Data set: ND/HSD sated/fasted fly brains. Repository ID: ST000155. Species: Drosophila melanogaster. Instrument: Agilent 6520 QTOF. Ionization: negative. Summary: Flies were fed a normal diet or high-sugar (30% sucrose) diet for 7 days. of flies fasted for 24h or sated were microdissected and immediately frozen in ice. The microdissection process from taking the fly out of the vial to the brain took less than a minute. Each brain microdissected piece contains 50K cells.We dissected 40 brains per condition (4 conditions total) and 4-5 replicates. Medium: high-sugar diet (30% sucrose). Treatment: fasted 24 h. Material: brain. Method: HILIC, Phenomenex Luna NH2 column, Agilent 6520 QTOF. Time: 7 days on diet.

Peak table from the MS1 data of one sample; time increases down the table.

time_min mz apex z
22.56 94.982 7.3e2 -
22.56 478.834 7.2e2 -
22.58 301.013 1.1e3 -
22.58 516.804 7.1e2 -
22.58 345.003 6.3e2 -
22.60 517.037 7.2e2 -
22.61 413.874 1.6e3 -
22.61 432.829 1.1e3 -
22.61 759.767 6.8e2 -
22.63 252.924 1.6e3 -
22.63 390.866 1.1e3 -
22.65 519.016 1.3e3 -
22.65 463.976 7.8e2 -
22.65 287.910 7.3e2 -
22.66 291.087 1.5e3 -
22.66 503.997 1.2e3 -
22.66 463.023 9.5e2 -
22.66 285.047 9.2e2 -
22.66 595.793 9.0e2 -
22.66 285.099 6.7e2 -
22.68 358.880 1.6e3 -
22.68 196.907 1.5e3 -
22.68 314.900 1.1e3 -
22.68 448.003 6.9e2 -
22.68 295.890 6.8e2 -
22.70 137.937 1.6e3 -
22.70 519.025 1.3e3 -
22.70 502.838 9.5e2 -
22.70 544.846 7.0e2 -
22.70 551.817 6.9e2 -
22.70 581.970 6.5e2 -
22.71 291.084 1.3e3 -
22.71 255.233 1.1e3 -
22.71 155.061 1.1e3 -
22.71 983.995 1.0e3 -
22.71 345.003 7.0e2 -
22.71 623.819 6.8e2 -
22.73 330.905 1.5e3 -
22.75 311.903 1.5e3 -
22.75 560.809 9.3e2 -
22.76 353.858 1.1e3 -
22.76 640.781 8.6e2 -
22.78 254.906 1.8e3 -
22.78 761.764 7.8e2 -
22.78 168.962 6.6e2 -
22.80 399.862 1.0e3 -
22.81 259.921 2.0e3 -
22.81 276.930 8.6e2 -
22.86 276.881 9.1e2 -
22.86 332.888 7.6e2 -
22.86 478.841 6.8e2 -
22.88 254.908 1.0e3 -
22.88 716.760 6.5e2 -
22.91 233.042 9.5e2 -
22.93 657.791 1.2e3 -
22.93 115.076 6.5e2 -
22.95 198.999 8.0e2 -
22.95 581.811 6.7e2 -
22.96 416.871 1.7e3 -
22.98 176.980 7.2e2 -
22.98 521.840 7.1e2 -
23.00 272.881 1.4e3 -
23.00 254.956 9.4e2 -
23.00 593.781 6.9e2 -
23.05 554.816 1.3e3 -
23.05 155.059 1.1e3 -
23.06 150.939 1.2e3 -
23.06 804.763 6.5e2 -
23.08 551.810 7.1e2 -
23.10 379.908 9.7e2 -
23.10 59.015 9.1e2 -
23.10 253.020 8.5e2 -
23.10 366.987 7.4e2 -
23.10 544.846 6.9e2 -
23.10 699.799 6.5e2 -
23.11 595.797 9.2e2 -
23.11 120.038 7.2e2 -
23.11 235.916 7.0e2 -
23.13 191.019 1.1e3 -
23.13 98.953 1.1e3 -
23.13 306.076 1.0e3 -
23.13 1034.998 7.7e2 -
23.13 543.849 6.5e2 -
23.15 272.883 1.3e3 -
23.15 314.893 1.0e3 -
23.15 295.888 7.2e2 -
23.15 332.882 7.1e2 -
23.15 456.965 6.4e2 -
23.15 613.792 6.4e2 -
23.16 176.934 1.3e3 -
23.16 502.838 9.9e2 -
23.16 452.829 7.6e2 -
23.16 726.793 7.0e2 -
23.16 997.010 6.8e2 -
23.18 371.868 1.4e3 -
23.18 431.833 9.1e2 -
23.20 313.899 9.6e2 -
23.20 141.016 8.7e2 -
23.20 177.039 8.2e2 -
23.21 186.975 1.9e3 -
23.21 996.011 1.5e3 -
23.21 114.926 1.2e3 -
23.21 681.792 9.5e2 -
23.21 208.069 9.0e2 -
23.21 176.976 9.0e2 -
23.21 337.064 6.7e2 -
23.21 175.956 6.3e2 -
23.23 176.930 1.5e3 -
23.23 168.964 7.8e2 -
23.23 604.810 6.5e2 -
23.25 413.872 1.4e3 -
23.25 198.955 1.3e3 -
23.26 516.798 8.9e2 -
23.26 356.991 7.9e2 -
23.28 413.824 1.4e3 -
23.28 330.845 7.5e2 -
23.28 332.890 6.8e2 -
23.28 623.822 6.7e2 -
23.28 337.059 6.6e2 -
23.30 1030.012 1.2e3 -
23.30 364.889 1.0e3 -
23.30 373.860 7.9e2 -
23.30 516.807 6.7e2 -
23.31 596.814 1.7e3 1
23.31 138.937 1.6e3 -
23.31 196.904 1.5e3 -
23.31 330.903 1.5e3 -
23.31 314.894 1.3e3 -
23.33 358.877 1.3e3 -
23.33 231.031 7.2e2 -
23.33 400.861 6.5e2 -
23.33 248.971 6.3e2 -
23.35 272.881 1.4e3 -
23.35 354.853 1.3e3 -
23.35 176.980 9.9e2 -
23.35 492.802 6.4e2 -
23.36 308.508 1.9e3 -
23.36 1034.988 9.8e2 -
23.36 309.003 7.5e2 -
23.36 356.847 7.1e2 -
23.38 254.906 1.6e3 -
23.38 212.915 1.3e3 -
23.38 339.896 1.2e3 -
23.38 198.955 9.4e2 -
23.38 435.084 6.8e2 -
23.40 96.971 6.4e2 -
23.41 260.919 1.8e3 -
23.41 260.514 9.5e2 -
23.43 155.061 1.2e3 -
23.43 761.761 8.2e2 -
23.43 253.020 7.2e2 -
23.43 312.984 7.1e2 -
23.43 516.819 6.9e2 -
23.45 354.857 1.3e3 -
23.45 254.955 8.6e2 -
23.45 544.850 8.1e2 -
23.46 655.795 1.2e3 -
23.46 313.903 6.7e2 -
23.46 217.001 6.6e2 -
23.48 339.894 1.1e3 -
23.48 700.798 9.4e2 -
23.50 597.816 7.0e2 -
23.51 94.982 9.0e2 -
23.55 372.864 1.6e3 -
23.55 287.913 7.1e2 -
23.55 168.967 6.9e2 -
23.55 672.752 6.8e2 -
23.55 275.883 6.8e2 -
23.55 699.791 6.3e2 -
23.56 252.925 1.2e3 -
23.56 354.956 9.6e2 -
23.56 295.886 7.2e2 -
23.58 501.838 1.4e3 -
23.58 270.930 9.8e2 -
23.58 735.767 7.9e2 -
23.58 287.911 7.0e2 -
23.58 356.993 6.9e2 -
23.60 285.045 8.7e2 -
23.60 211.915 6.5e2 -
23.60 356.851 6.3e2 -
23.61 176.045 1.4e3 -
23.61 339.897 1.2e3 -
23.61 354.853 1.1e3 -
23.61 701.797 6.5e2 -
23.63 275.878 9.9e2 -
23.63 255.232 9.0e2 -
23.63 400.856 7.2e2 -
23.65 358.880 1.4e3 -
23.65 374.854 1.3e3 -
23.65 864.736 7.7e2 -
23.66 252.921 1.2e3 -
23.66 317.888 6.3e2 -
23.68 345.011 6.3e2 -
23.70 212.914 1.4e3 -
23.70 413.824 1.2e3 -
23.70 537.806 1.0e3 -
23.70 516.803 8.3e2 -
23.71 390.866 9.7e2 -
23.71 348.859 8.7e2 -
23.71 350.853 8.2e2 -
